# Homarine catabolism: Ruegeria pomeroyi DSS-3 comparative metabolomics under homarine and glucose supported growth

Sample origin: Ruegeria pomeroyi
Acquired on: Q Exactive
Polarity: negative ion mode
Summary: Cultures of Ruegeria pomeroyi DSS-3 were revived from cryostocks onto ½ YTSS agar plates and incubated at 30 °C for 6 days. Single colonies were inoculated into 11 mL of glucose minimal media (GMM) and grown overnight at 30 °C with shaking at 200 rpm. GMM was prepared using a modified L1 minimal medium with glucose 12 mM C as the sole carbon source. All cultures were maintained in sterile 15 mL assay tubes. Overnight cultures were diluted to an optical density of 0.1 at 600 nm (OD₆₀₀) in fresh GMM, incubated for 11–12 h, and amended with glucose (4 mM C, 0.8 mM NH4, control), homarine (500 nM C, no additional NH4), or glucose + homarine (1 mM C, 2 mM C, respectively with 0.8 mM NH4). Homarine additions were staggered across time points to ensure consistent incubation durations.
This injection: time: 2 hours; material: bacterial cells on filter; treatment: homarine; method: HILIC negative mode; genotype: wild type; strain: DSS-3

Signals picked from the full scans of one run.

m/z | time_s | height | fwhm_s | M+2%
219.089 | 1293 | 4.0e4 | 10 | -
61.017 | 1295 | 1.9e5 | 23 | -
214.081 | 1295 | 1.1e5 | 13 | -
237.124 | 1295 | 5.7e4 | 28 | -
61.027 | 1298 | 3.7e4 | 10 | -
194.905 | 1298 | 3.5e4 | 14 | -
176.082 | 1299 | 3.4e4 | 12 | -
61.003 | 1299 | 6.7e4 | 9 | -
162.030 | 1299 | 5.8e4 | 22 | -
137.054 | 1299 | 5.2e4 | 10 | -
159.030 | 1299 | 5.0e4 | 19 | -
152.034 | 1299 | 4.1e4 | 13 | -
190.062 | 1299 | 3.8e4 | 7 | -
140.965 | 1299 | 3.5e4 | 19 | -
132.029 | 1299 | 3.5e4 | 7 | -
115.006 | 1299 | 3.4e4 | 6 | -
196.935 | 1300 | 4.9e4 | 17 | -
194.939 | 1300 | 4.3e4 | 55 | -
61.018 | 1301 | 9.0e4 | 13 | -
154.959 | 1301 | 4.0e4 | 14 | -
90.009 | 1304 | 1.6e5 | 9 | -
107.037 | 1304 | 6.3e4 | 55 | -
112.003 | 1304 | 3.4e4 | 18 | -
230.104 | 1305 | 4.7e4 | 7 | -
207.088 | 1305 | 3.7e4 | 9 | -
328.879 | 1305 | 3.6e4 | 10 | -
169.051 | 1305 | 3.6e4 | 7 | -
149.054 | 1306 | 4.7e4 | 5 | -
115.050 | 1308 | 4.0e4 | 30 | -
123.901 | 1308 | 3.6e4 | 18 | -
336.899 | 1309 | 4.7e4 | 22 | -
168.041 | 1310 | 4.7e4 | 33 | -
220.936 | 1310 | 4.4e4 | 13 | -
61.026 | 1311 | 5.9e4 | 15 | -
96.019 | 1311 | 4.0e4 | 12 | -
127.014 | 1311 | 3.5e4 | 15 | -
204.913 | 1313 | 4.1e4 | 31 | -
183.067 | 1314 | 6.1e4 | 35 | -
191.093 | 1314 | 5.7e4 | 24 | -
232.084 | 1314 | 5.1e4 | 24 | -
203.057 | 1314 | 4.2e4 | 16 | -
93.045 | 1314 | 4.1e4 | 7 | -
123.030 | 1314 | 3.9e4 | 8 | -
85.003 | 1314 | 3.8e4 | 13 | -
135.038 | 1314 | 3.5e4 | 15 | -
154.025 | 1314 | 3.4e4 | 9 | -
61.016 | 1315 | 1.6e5 | 5 | -
158.046 | 1315 | 5.4e4 | 35 | -
226.821 | 1315 | 4.8e4 | 30 | -
182.056 | 1315 | 4.2e4 | 20 | -
153.030 | 1315 | 3.9e4 | 22 | -
61.017 | 1316 | 1.6e5 | 4 | -
214.081 | 1316 | 1.1e5 | 21 | -
200.057 | 1319 | 5.0e4 | 17 | -
165.041 | 1319 | 4.3e4 | 12 | -
199.062 | 1319 | 3.5e4 | 15 | -
61.036 | 1322 | 1.1e5 | 32 | -
129.055 | 1322 | 4.6e4 | 60 | -
156.041 | 1322 | 4.5e4 | 29 | -
235.121 | 1324 | 3.4e4 | 12 | -
115.075 | 1325 | 1.8e5 | 50 | -
122.966 | 1325 | 9.4e4 | 92 | -
76.969 | 1325 | 3.2e5 | 141 | -
61.017 | 1326 | 1.5e5 | 11 | -
220.936 | 1328 | 4.2e4 | 7 | -
61.004 | 1329 | 6.8e4 | 28 | -
204.913 | 1329 | 3.8e4 | 33 | -
103.039 | 1329 | 3.7e4 | 25 | -
124.051 | 1330 | 3.4e5 | 40 | -
174.078 | 1330 | 6.2e4 | 38 | -
159.030 | 1330 | 5.8e4 | 17 | -
158.035 | 1330 | 5.6e4 | 24 | -
204.089 | 1330 | 5.0e4 | 13 | -
225.089 | 1330 | 4.7e4 | 21 | -
165.041 | 1330 | 4.5e4 | 17 | -
94.040 | 1330 | 4.1e4 | 25 | -
158.072 | 1330 | 4.1e4 | 25 | -
115.029 | 1330 | 3.7e4 | 18 | -
174.954 | 1332 | 4.2e4 | 16 | -
123.030 | 1333 | 3.9e4 | 12 | -
284.268 | 1333 | 3.9e4 | 34 | -
123.038 | 1333 | 3.8e4 | 24 | -
61.027 | 1334 | 4.2e4 | 21 | -
115.002 | 1334 | 3.7e4 | 14 | -
61.017 | 1335 | 1.9e5 | 3 | -
74.993 | 1335 | 9.2e4 | 70 | -
144.974 | 1335 | 7.7e4 | 18 | -
61.026 | 1335 | 5.8e4 | 14 | -
61.004 | 1335 | 5.3e4 | 13 | -
276.932 | 1335 | 4.7e4 | 10 | -
194.939 | 1335 | 4.6e4 | 28 | -
328.879 | 1335 | 3.9e4 | 11 | -
148.062 | 1336 | 4.6e4 | 12 | -
167.057 | 1336 | 4.3e4 | 12 | -
314.887 | 1336 | 3.6e4 | 12 | -
110.035 | 1337 | 3.1e5 | 123 | -
149.035 | 1337 | 5.4e4 | 30 | -
176.057 | 1337 | 4.5e4 | 10 | -
217.073 | 1337 | 3.9e4 | 14 | -
117.045 | 1337 | 3.7e4 | 12 | -
